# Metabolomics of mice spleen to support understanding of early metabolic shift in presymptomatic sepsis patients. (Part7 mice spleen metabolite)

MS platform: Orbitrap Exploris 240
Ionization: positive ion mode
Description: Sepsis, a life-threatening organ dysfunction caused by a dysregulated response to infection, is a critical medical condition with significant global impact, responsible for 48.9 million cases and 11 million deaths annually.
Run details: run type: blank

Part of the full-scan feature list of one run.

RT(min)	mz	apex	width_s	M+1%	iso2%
11.36	532.710	6.2e4	10	-	-
11.36	207.159	6.0e4	20	-	-
11.38	315.134	9.0e4	30	-	-
11.38	85.101	7.5e4	21	-	-
11.38	230.183	6.7e4	24	-	-
11.38	73.969	5.9e4	3	-	-
11.39	472.780	8.5e4	124	-	-
11.39	98.079	8.5e4	74	-	-
11.39	661.538	8.3e4	138	-	-
11.39	257.190	7.4e4	5	-	-
11.39	218.212	6.3e4	7	-	-
11.39	288.290	6.1e4	6	-	-
11.40	746.563	2.7e5	8	-	-
11.40	609.881	7.8e4	4	-	-
11.40	496.421	7.2e4	8	-	-
11.40	237.185	7.1e4	9	-	-
11.40	253.946	6.5e4	3	-	-
11.40	538.539	6.2e4	4	-	-
11.41	289.274	2.3e5	15	-	-
11.41	136.990	8.0e4	17	-	-
11.41	127.112	7.9e4	49	-	-
11.41	109.065	7.3e4	32	-	-
11.41	233.175	6.4e4	16	-	-
11.41	653.407	6.4e4	7	-	-
11.41	514.377	6.3e4	6	-	-
11.41	88.087	6.2e4	7	-	-
11.41	313.178	5.9e4	13	-	-
11.42	469.329	8.6e4	44	-	-
11.42	229.143	7.1e4	5	-	-
11.42	300.290	6.5e4	7	-	-
11.43	702.536	4.2e5	8	42	-
11.43	747.566	1.3e5	8	-	-
11.43	213.185	6.5e4	18	-	-
11.43	177.956	6.2e4	5	-	-
11.44	199.133	7.7e4	11	-	-
11.44	489.314	6.6e4	5	-	-
11.44	119.086	6.4e4	9	-	-
11.44	135.969	6.3e4	14	-	-
11.44	197.117	6.0e4	20	-	-
11.44	127.075	5.9e4	5	-	-
11.44	148.097	5.5e4	4	-	-
11.45	548.452	2.2e5	20	49	-
11.45	174.962	7.6e4	87	-	-
11.45	331.889	5.8e4	15	-	-
11.45	384.838	5.3e4	11	-	-
11.47	446.802	7.0e4	11	-	-
11.47	569.382	6.8e4	6	-	-
11.47	380.301	6.8e4	5	-	-
11.47	491.309	6.5e4	6	-	-
11.47	157.084	5.9e4	7	-	-
11.47	246.178	5.4e4	7	-	-
11.48	163.075	8.7e4	9	-	-
11.48	517.779	7.7e4	22	-	-
11.48	245.051	6.1e4	9	-	-
11.48	470.812	5.8e4	7	-	-
11.48	514.419	5.8e4	9	-	-
11.49	426.324	1.0e5	4	-	-
11.49	337.272	7.1e4	25	-	-
11.49	551.846	6.5e4	7	-	-
11.50	428.381	6.3e4	5	-	-
11.50	371.327	6.2e4	4	-	-
11.51	535.335	9.4e4	35	-	-
11.51	206.988	7.1e4	9	-	-
11.51	230.890	6.6e4	11	-	-
11.51	804.490	5.6e4	3	-	-
11.52	554.410	1.7e5	16	-	-
11.52	199.126	8.6e4	76	-	-
11.52	336.326	7.4e4	18	-	-
11.52	700.427	6.1e4	5	-	-
11.53	143.070	8.0e4	8	-	-
11.53	617.385	7.6e4	41	-	-
11.53	347.125	7.6e4	3	-	-
11.53	253.143	7.2e4	30	-	-
11.53	229.143	7.2e4	10	-	-
11.53	187.133	6.9e4	5	-	-
11.53	244.227	6.5e4	5	-	-
11.54	632.277	7.3e4	17	-	-
11.54	496.421	7.2e4	7	-	-
11.54	75.100	7.0e4	5	-	-
11.54	213.185	6.9e4	19	-	-
11.54	444.405	6.9e4	9	-	-
11.54	103.050	6.8e4	27	-	-
11.54	467.301	6.4e4	6	-	-
11.54	280.264	6.2e4	4	-	-
11.54	257.247	5.9e4	9	-	-
11.55	747.567	7.9e4	3	-	-
11.55	225.185	6.6e4	21	-	-
11.55	415.211	6.6e4	20	-	-
11.55	431.777	6.5e4	5	-	-
11.55	93.070	6.1e4	7	-	-
11.55	369.384	6.0e4	4	-	-
11.55	365.303	5.6e4	5	-	-
11.55	670.233	5.5e4	6	-	-
11.56	287.269	7.3e4	35	-	-
11.56	281.211	5.6e4	7	-	-
11.57	193.143	8.6e4	72	-	-
11.57	595.372	6.9e4	8	-	-
11.57	119.086	6.5e4	14	-	-
11.57	521.773	6.4e4	11	-	-
11.57	181.987	5.7e4	7	-	-
